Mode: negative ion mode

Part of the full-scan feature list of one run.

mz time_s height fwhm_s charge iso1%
607.135 238 3.4e2 4 1 46
755.044 238 1.9e2 4 - -
709.075 238 1.6e2 5 - -
734.033 238 1.3e2 3 - -
731.031 238 1.0e2 5 - -
738.038 238 7.4e1 4 - -
609.148 239 4.0e3 6 - -
434.219 239 4.9e1 3 - -
146.897 240 2.6e1 8 - -
143.900 242 2.2e1 18 - -
579.139 244 1.3e3 4 1 31
625.145 244 1.1e3 3 - -
755.211 244 3.2e2 5 - -
724.056 244 7.6e1 3 - -
137.013 248 2.4e1 14 - -
785.221 249 1.6e2 6 - -
769.210 250 4.9e2 4 - -
552.187 250 2.1e1 5 - -
187.888 250 1.8e1 4 - -
161.896 251 4.7e1 108 - -
146.899 251 3.0e1 16 - -
140.901 251 2.6e1 8 - -
591.271 253 2.7e2 3 - -
148.901 253 1.8e1 22 - -
839.988 254 4.1e1 4 - -
137.010 254 2.1e1 20 - -
594.166 255 3.5e3 6 - -
1187.326 255 1.9e3 5 1 59
593.755 255 5.6e2 5 - -
737.052 255 3.5e2 5 - -
736.052 255 2.8e2 5 - -
733.052 255 2.2e2 5 - -
742.076 255 1.6e2 3 - -
649.079 255 8.1e1 4 - -
646.081 255 6.8e1 6 - -
694.098 255 6.5e1 7 - -
593.416 255 5.4e1 5 - -
597.398 255 4.8e1 5 - -
695.085 256 8.2e2 5 1 31
693.085 256 1.9e2 5 - -
